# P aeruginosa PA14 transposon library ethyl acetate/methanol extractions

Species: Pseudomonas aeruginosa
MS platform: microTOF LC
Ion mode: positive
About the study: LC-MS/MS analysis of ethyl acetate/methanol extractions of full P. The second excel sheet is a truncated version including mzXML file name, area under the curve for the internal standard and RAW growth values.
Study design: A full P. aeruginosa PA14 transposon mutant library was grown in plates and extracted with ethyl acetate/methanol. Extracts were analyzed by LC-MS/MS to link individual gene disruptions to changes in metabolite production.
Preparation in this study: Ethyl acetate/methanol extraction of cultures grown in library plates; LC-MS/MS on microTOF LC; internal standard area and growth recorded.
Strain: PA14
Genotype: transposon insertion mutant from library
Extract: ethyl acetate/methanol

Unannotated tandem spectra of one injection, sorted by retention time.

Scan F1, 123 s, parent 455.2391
very strong (70-100%): 215.1424
medium (10-30%): 167.0830; 70.0660
weak (0-10%): 337.1563; 292.1274; 245.1198; 242.0921; 241.0788; 216.1429; 211.1490; 209.1298; 195.0826; 185.1721; 181.1047; 169.1403; 86.0970

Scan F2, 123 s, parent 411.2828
very strong (70-100%): 213.1289
medium (10-30%): 171.1528; 116.0759
weak (0-10%): 387.1662; 342.1668; 304.0674; 301.1732; 298.1827; 280.1372; 245.1266; 225.1230; 214.1395; 204.0815; 199.1476; 167.0830; 153.1090; 137.0756; 82.0682; 72.0848; 71.0710; 70.0644

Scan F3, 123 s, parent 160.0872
very strong (70-100%): 118.0676; 117.0629
strong (30-70%): 95.0527
medium (10-30%): 158.0669; 145.0621; 132.0782; 130.0374; 119.0759; 116.0676; 105.0489; 94.0726; 92.0680; 91.0578; 90.0426; 78.0422; 77.0406

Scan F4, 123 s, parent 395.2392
very strong (70-100%): 266.1268; 217.1225; 155.0977; 110.0768
strong (30-70%): 363.1809
medium (10-30%): 346.1553; 344.1565; 340.2064; 339.2078; 335.2045; 319.1786; 315.1712; 314.1785; 294.1240; 285.9928; 267.1280; 251.1414; 249.1116; 248.1151; 245.1216; 235.1184; 225.1039; 223.1095; 211.1359; 209.1039; 206.1355; 205.2578; 199.1127; 195.1124; 188.0718; 176.0863; 168.0980; 151.0887; 120.0917; 116.0813; 70.0718

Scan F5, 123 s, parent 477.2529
very strong (70-100%): 378.1311
strong (30-70%): 360.1275; 263.0711; 237.1208; 229.1573; 110.0764
medium (10-30%): 456.2368; 379.1357; 372.2122; 345.1506; 338.1333; 331.1670; 297.1143; 269.0572; 249.0946; 247.0565; 245.0767; 239.1305; 237.8363; 231.0919; 228.0688; 226.1380; 217.1395; 215.1085; 214.0599; 201.1326; 199.0768; 197.1299; 187.1202; 186.0666; 183.1508; 181.1005; 117.0655; 86.1008; 84.0491; 74.0626

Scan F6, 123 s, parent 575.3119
very strong (70-100%): 428.2218
strong (30-70%): 331.1638; 245.1314; 217.1367; 120.0864
medium (10-30%): 442.2670; 429.2195; 420.2024; 412.1788; 384.9619; 367.1748; 340.1946; 339.2078; 323.1793; 299.1522; 247.1367; 244.1324; 237.8756; 229.1579; 227.0888; 226.1155; 223.1633; 218.1412; 216.1275; 215.1407; 213.1234; 198.1273; 182.1314; 136.0774; 98.0646
weak (0-10%): 453.2192; 329.1170; 234.1056; 224.0531; 189.1443; 134.0477

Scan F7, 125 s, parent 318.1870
very strong (70-100%): 300.1740
strong (30-70%): 244.1691; 227.1228
medium (10-30%): 301.1715; 255.1164; 232.0831; 217.1331; 181.0994; 153.1027; 147.1178; 125.0776; 120.0870
weak (0-10%): 310.1483; 303.1783; 283.1522; 264.1545; 256.1178; 239.1254; 234.1637; 229.1271; 228.1234; 226.1556; 214.1089; 204.1194; 203.1199; 173.1271; 166.1119; 163.0942; 161.0816; 156.0808; 154.0993; 150.0672; 130.0735; 91.0554; 84.0876; 70.0692

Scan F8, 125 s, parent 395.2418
very strong (70-100%): 266.1301; 217.1205; 155.0961; 110.0755
strong (30-70%): 249.1067
medium (10-30%): 363.1812; 345.1678; 327.1650; 300.1486; 267.1331; 235.1259; 183.1540; 111.0738; 70.0655
weak (0-10%): 339.2040; 334.1951; 328.1421; 322.1839; 317.1698; 314.1718; 302.1632; 297.1736; 293.1950; 248.1327; 245.1138; 233.1115; 221.1052; 218.1305; 212.8795; 207.1315; 199.1076; 195.1148; 176.0840; 160.0880; 156.0996; 138.0669

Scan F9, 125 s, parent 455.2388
very strong (70-100%): 215.1423
medium (10-30%): 261.1586; 245.1162; 216.1377; 213.0842; 211.1462; 183.1476; 181.1002; 70.0754
weak (0-10%): 416.2388; 383.1624; 341.2060; 325.1964; 313.2047; 312.1902; 302.1027; 295.1708; 292.1220; 281.1298; 266.1578; 263.1712; 232.1198; 228.1455; 225.1127; 221.0004; 209.0834; 199.0944; 197.1295; 188.0715; 167.0827; 164.1215; 137.0754; 136.1069; 110.0762; 86.1007; 84.0840

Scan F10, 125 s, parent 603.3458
very strong (70-100%): 244.1331
medium (10-30%): 227.1048; 197.1317; 147.0794; 136.0783
weak (0-10%): 407.1924; 360.1917; 261.1314; 245.1329; 233.1355; 215.1198; 169.1379; 70.0696

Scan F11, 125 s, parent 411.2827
very strong (70-100%): 213.1265
medium (10-30%): 214.1299; 171.1486; 116.0725
weak (0-10%): 406.2081; 390.0935; 354.2210; 314.6729; 299.1848; 298.1823; 287.0929; 268.1374; 245.1665; 240.1206; 239.0959; 236.1383; 229.1575; 223.1568; 222.0820; 212.9653; 211.1531; 211.0883; 204.0538; 199.1844; 199.0495; 189.0606; 186.1184; 175.1200; 168.0729; 134.0770; 120.0846; 117.0791; 110.0829; 72.0793; 70.0696

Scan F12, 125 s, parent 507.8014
very strong (70-100%): 217.1215
strong (30-70%): 491.2392; 474.2086; 314.1751; 226.1264
medium (10-30%): 492.2464; 475.2047; 473.2393; 448.2686; 364.1918; 363.1789; 362.2076; 346.1615; 342.1840; 328.7003; 328.1822; 318.1653; 315.1771; 302.1599; 279.1454; 273.1605; 272.1395; 266.1282; 237.1154; 213.1238; 208.1135; 201.1052; 199.1069; 191.0851; 183.1498; 169.1289; 155.0949; 110.0734; 84.0898; 84.0489; 70.0676

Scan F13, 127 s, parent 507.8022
very strong (70-100%): 217.1224
strong (30-70%): 314.1746
medium (10-30%): 491.2334; 476.2576; 474.2152; 473.2221; 363.1775; 346.1595; 345.1675; 328.1842; 266.1293; 237.1173; 235.1232; 208.1113; 191.0861; 181.1027; 155.0952; 110.0765
weak (0-10%): 475.2055; 447.2142; 446.2176; 413.2292; 328.6912; 318.1631; 315.1733; 300.1479; 296.1581; 249.1011; 248.1181; 246.1217; 223.1225; 218.1227; 209.0979; 199.1120; 182.1000; 70.0675

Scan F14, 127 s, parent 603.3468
very strong (70-100%): 244.1343
medium (10-30%): 407.1942; 360.1940; 245.1359; 197.1313; 169.1372; 147.0807
weak (0-10%): 504.2460; 261.1239; 233.1325; 227.1032; 136.0788

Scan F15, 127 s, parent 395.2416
very strong (70-100%): 266.1274; 155.0957
strong (30-70%): 248.1172; 217.1224; 110.0745
medium (10-30%): 363.1851; 346.1661; 339.2113; 293.2032; 267.1372; 249.1006; 231.0893; 221.1059; 183.1535; 181.0939; 168.0975; 156.0965; 111.0802; 70.0670
weak (0-10%): 345.1764; 340.2171; 334.1889; 328.1456; 327.1602; 314.1751; 311.2219; 281.1254; 256.0942; 245.1159; 226.0606; 204.0990; 203.0985; 192.0962; 138.0621; 98.0616; 86.0977

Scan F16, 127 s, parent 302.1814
very strong (70-100%): 197.1301; 70.0689
strong (30-70%): 244.1326; 233.1345; 169.1375; 147.0789; 136.0805; 84.0486
medium (10-30%): 261.1306; 245.1295; 234.1379; 227.1143; 215.1210; 181.1000; 130.0568; 126.0593; 86.0947
weak (0-10%): 268.0639; 259.1739; 236.1429; 226.1224; 217.1294; 199.1031; 167.1074; 166.0952; 156.1125; 152.9903; 151.1274; 146.0999; 134.0620; 124.0137; 107.0476; 101.0727; 98.0607; 91.0553; 90.0544

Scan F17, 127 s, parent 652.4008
very strong (70-100%): 314.1732
medium (10-30%): 634.3614; 339.2065; 315.1771; 226.1189; 217.1214; 208.1105
weak (0-10%): 635.3576; 436.2629; 427.2520; 419.2306; 391.2348; 340.2086; 322.1829; 321.1992; 316.1795; 296.1635; 276.1732; 218.1242; 213.1251; 209.0970; 207.1007; 198.1254; 183.1500; 181.1025

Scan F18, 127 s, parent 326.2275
very strong (70-100%): 183.1519; 70.0678
strong (30-70%): 229.1572; 213.1261; 208.1123; 181.1016
medium (10-30%): 322.1838; 321.1873; 306.1932; 301.1280; 276.1700; 230.1618; 226.1181; 215.1355; 214.1279; 209.0990; 191.0437; 190.0358; 185.1676; 172.0544; 146.0229; 116.0741
weak (0-10%): 241.0511; 240.1612; 225.1415; 211.0931; 207.1061; 195.1652; 184.1580; 180.1181; 180.0508; 178.1356; 155.1026; 146.0845; 121.0783; 71.0708

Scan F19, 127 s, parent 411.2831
very strong (70-100%): 213.1261
medium (10-30%): 214.1306; 171.1521; 116.0789; 86.1006
weak (0-10%): 391.1638; 331.1544; 312.1109; 299.1733; 298.1598; 287.1465; 285.0440; 244.1098; 230.1135; 229.1669; 227.1257; 226.1660; 226.0989; 218.1476; 208.1072; 201.0868; 198.0970; 197.1203; 183.1128; 182.0706; 170.1053; 169.1404; 167.0990; 155.0868; 153.1031; 147.0491; 128.1072; 110.0760; 93.0673; 72.0875; 70.0663

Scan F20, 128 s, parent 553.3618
very strong (70-100%): 244.1326
medium (10-30%): 292.2091; 245.1336; 227.1037; 211.1499; 183.1524; 147.0797
weak (0-10%): 477.2353; 476.2610; 447.1721; 440.2408; 344.2028; 343.1950; 338.7373; 338.1040; 328.3070; 327.1607; 322.1568; 318.1990; 310.2174; 296.1599; 264.2370; 232.1050; 230.1153; 229.1582; 213.0988; 212.1455; 201.1305; 195.0851; 184.1115; 180.1139; 173.1346; 167.0825; 130.0541; 86.0947

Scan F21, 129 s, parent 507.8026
very strong (70-100%): 314.1741; 217.1232
strong (30-70%): 474.2119; 266.1296
medium (10-30%): 491.2393; 476.2566; 475.2103; 473.2312; 446.2133; 363.1799; 346.1618; 345.1704; 328.6906; 315.1758; 300.1427; 263.1427; 246.1251; 235.1208; 218.1228; 208.1111; 207.1203; 183.1516; 155.0965; 110.0734
weak (0-10%): 448.2626; 364.1843; 351.1919; 327.1661; 237.1168; 229.1573; 223.1251; 198.1205; 191.0836; 159.0914; 84.0508; 70.0683

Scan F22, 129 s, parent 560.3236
very strong (70-100%): 217.1217
strong (30-70%): 231.1012
medium (10-30%): 203.1052
weak (0-10%): 330.2050; 245.1206; 232.1052; 218.1258; 185.0940; 168.0716; 86.1006; 70.0688

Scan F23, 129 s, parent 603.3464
very strong (70-100%): 244.1335
medium (10-30%): 261.1215; 245.1341; 227.1075; 197.1323; 169.1359; 147.0775
weak (0-10%): 489.2479; 461.2435; 441.2343; 408.1850; 407.1949; 360.1912; 342.1876; 322.8324; 233.1316; 217.1281; 198.1322; 148.0791; 136.0771; 116.0750

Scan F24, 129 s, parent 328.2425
very strong (70-100%): 229.1576
strong (30-70%): 215.1438; 213.1243
medium (10-30%): 230.1633; 217.1227; 183.1526; 70.0655
weak (0-10%): 326.1854; 322.1760; 300.1887; 277.1677; 276.1763; 269.0565; 254.1497; 231.0622; 214.1367; 211.1037; 208.1117; 207.0970; 199.1122; 192.0257; 191.0817; 185.1629; 180.1064; 180.0465; 169.1343; 156.1205; 147.1033; 146.0307; 129.1048; 128.0568; 110.0694; 103.0367; 98.0644; 72.0846; 69.0754

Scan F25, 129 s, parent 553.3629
very strong (70-100%): 244.1334
strong (30-70%): 211.1470; 183.1526
medium (10-30%): 327.1714; 245.1305; 227.1075; 212.1079; 147.0814
weak (0-10%): 500.2179; 440.2477; 407.2699; 343.2003; 326.1229; 322.6835; 310.2162; 292.2044; 282.2208; 276.2982; 246.1350; 230.1206; 229.1556; 228.1067; 198.1330; 197.1324; 196.0569; 184.1087; 169.1332; 167.0882; 86.1006; 70.0670

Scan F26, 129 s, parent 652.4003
very strong (70-100%): 314.1757
medium (10-30%): 634.3537; 339.2054; 322.1830; 315.1770; 276.1703; 226.1209; 217.1232; 208.1120
weak (0-10%): 635.3779; 634.4735; 445.1931; 436.2500; 427.3528; 427.2517; 419.2592; 405.2191; 368.2495; 340.2119; 330.1693; 328.2015; 310.6713; 308.1820; 289.0075; 257.1414; 235.1400; 211.1534; 209.0971; 207.1062; 199.1106; 192.1140; 181.0942; 159.0733; 157.1017; 126.0594; 100.0819

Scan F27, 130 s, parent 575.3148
very strong (70-100%): 428.2165; 217.1374
strong (30-70%): 331.1619; 245.1352; 226.1196
medium (10-30%): 575.3138; 482.2198; 480.2062; 429.2252; 360.0995; 350.2068; 345.1734; 342.1719; 332.1567; 326.1048; 323.1646; 295.1828; 284.1228; 270.1555; 267.1152; 251.1506; 244.1401; 235.0947; 234.1040; 224.1671; 223.1555; 213.1216; 211.1530; 198.1241; 183.1535; 154.0803; 147.0750; 136.0771; 125.0665; 120.0844; 115.0874

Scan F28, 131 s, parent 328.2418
very strong (70-100%): 229.1590
strong (30-70%): 215.1406; 86.1009
medium (10-30%): 230.1638; 216.1440; 213.1264; 211.1466; 183.1503; 169.1353; 146.0311; 70.0672
weak (0-10%): 321.1796; 311.0993; 281.1197; 258.0472; 253.8761; 227.1029; 218.1483; 214.1280; 208.1142; 206.1081; 197.1389; 186.1536; 185.1839; 184.1208; 172.0486; 153.1328; 149.1052; 147.0342; 122.1120; 117.0104; 116.0788; 115.0877; 97.0699; 72.0848; 71.0688

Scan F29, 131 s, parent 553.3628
very strong (70-100%): 244.1336
strong (30-70%): 211.1471
medium (10-30%): 183.1523; 147.0800
weak (0-10%): 310.2186; 245.1331; 229.1606; 227.1101; 212.1478; 169.1345; 116.0745; 70.0664

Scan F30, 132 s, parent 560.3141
very strong (70-100%): 217.1220
strong (30-70%): 245.1168; 231.1010
medium (10-30%): 494.2070; 466.6986; 452.7039; 427.1433; 393.0965; 360.1993; 344.6654; 319.6686; 315.0468; 311.1443; 282.1146; 272.1611; 267.1368; 263.1511; 246.1090; 244.1357; 228.1170; 226.1341; 218.1295; 211.1478; 203.1083; 196.0811; 188.0806; 183.1221; 172.1135; 170.1040; 169.0896; 167.0831; 141.1050; 116.0745
weak (0-10%): 474.3171; 254.0996; 227.1073

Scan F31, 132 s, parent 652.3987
very strong (70-100%): 314.1756
medium (10-30%): 635.3497; 634.3620; 436.2562; 339.2020; 328.2273; 322.1807; 315.1790; 276.1668; 245.1267; 217.1172; 208.1113; 181.0982
weak (0-10%): 639.8978; 500.4618; 483.1595; 440.1516; 427.2630; 420.2303; 409.2191; 355.1771; 321.1973; 303.1900; 291.1472; 265.1194; 262.1180; 244.1297; 227.1073; 226.1248; 209.0925; 200.1125; 197.1210; 191.0911; 187.1115; 173.1269; 88.0398

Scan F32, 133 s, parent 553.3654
very strong (70-100%): 244.1351
medium (10-30%): 245.1365; 211.1494; 183.1538; 147.0803
weak (0-10%): 310.2206; 227.1061; 197.1334

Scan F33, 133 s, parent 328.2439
very strong (70-100%): 215.1437
medium (10-30%): 216.1448; 183.1499; 70.0690
weak (0-10%): 322.1815; 276.1724; 256.7386; 253.1255; 230.1706; 229.1598; 217.1538; 211.1468; 208.1103; 197.1303; 190.0355; 170.1376; 169.1380; 153.1523; 150.0488; 98.0648; 86.0990

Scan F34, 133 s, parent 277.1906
very strong (70-100%): 211.1525; 183.1516
strong (30-70%): 244.1381; 227.1044; 212.1552; 169.1385; 86.0989; 70.0668
medium (10-30%): 264.2108; 245.1356; 226.1193; 197.1347; 194.1460; 184.1526; 151.1265; 147.0837; 137.0759; 130.0526; 100.0824; 98.0630; 94.0543; 84.0483; 68.0518
weak (0-10%): 265.1615; 241.1577; 236.2175; 197.0051; 195.1492; 182.1060; 167.1328; 166.1407; 165.1363; 153.1385; 142.1369; 126.0528; 109.0758

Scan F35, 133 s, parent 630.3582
very strong (70-100%): 244.1344
medium (10-30%): 391.2032; 245.1392; 227.1073; 147.0798
weak (0-10%): 484.2520; 415.2237; 392.2130; 387.2032; 369.1968; 359.2110; 337.1996; 309.1942; 304.1697; 240.1375; 229.1506; 222.1255; 217.1404; 130.0541; 129.1145; 120.0850

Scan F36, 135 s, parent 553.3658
very strong (70-100%): 244.1349
medium (10-30%): 245.1348; 227.1065; 211.1490; 183.1546; 147.0796
weak (0-10%): 343.2028; 310.2179; 292.2077; 197.1314; 169.1366; 70.0702

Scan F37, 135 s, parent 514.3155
very strong (70-100%): 415.2229; 284.1293
strong (30-70%): 416.2255; 243.1393; 197.1345; 155.0854
medium (10-30%): 417.2265; 383.1962; 369.2185; 318.1683; 302.1389; 261.1479; 256.1304; 229.1555; 187.0756; 169.1370; 156.0921; 132.1057; 127.0927
weak (0-10%): 496.2880; 401.2101; 384.1942; 355.2027; 352.3774; 351.2097; 303.1391; 285.1355; 255.1682; 254.1534; 244.1450; 236.1330; 199.1327; 198.1306; 183.1484; 159.0786; 86.0970

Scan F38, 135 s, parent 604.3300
very strong (70-100%): 326.1771; 261.1278; 233.1312; 227.1059
strong (30-70%): 489.2385; 360.1944; 197.1317; 169.1360; 136.0789
medium (10-30%): 461.2389; 441.2359; 327.1779; 262.1275; 245.1187; 229.1214; 70.0682
weak (0-10%): 490.2392; 462.2435; 442.2466; 423.2312; 390.1673; 361.1947; 344.1739; 342.1813; 332.2011; 317.1555; 308.1737; 298.1843; 234.1316; 228.1082; 198.1338; 195.0862; 185.0989; 170.1391; 137.0695; 116.0733

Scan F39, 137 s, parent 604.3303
very strong (70-100%): 326.1755; 261.1284; 233.1326; 227.1059
strong (30-70%): 489.2395; 441.2393; 197.1329; 169.1367; 136.0799
medium (10-30%): 490.2426; 461.2443; 442.2425; 361.1978; 360.1964; 342.1841; 327.1766; 262.1310; 245.1185; 229.1215; 116.0758
weak (0-10%): 507.2427; 491.2436; 462.2420; 423.2291; 392.1829; 390.1711; 344.1868; 298.1804; 293.1190; 265.1228; 234.1361; 228.1103; 201.1271; 198.1382; 170.1368; 70.0688

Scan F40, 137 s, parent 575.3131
very strong (70-100%): 428.2168; 217.1353
strong (30-70%): 331.1663; 245.1332; 226.1203
medium (10-30%): 429.2191; 342.1762; 234.1130; 218.1392; 216.1000; 198.1235; 120.0859
weak (0-10%): 558.2564; 497.7707; 470.2407; 442.2443; 430.2238; 428.6997; 420.7519; 375.2812; 345.1866; 341.1744; 332.1731; 323.1717; 314.1613; 247.1393; 246.1289; 244.1352; 235.1086; 230.1182; 229.1549; 199.0770; 183.1531; 121.0859; 115.0937; 101.0731
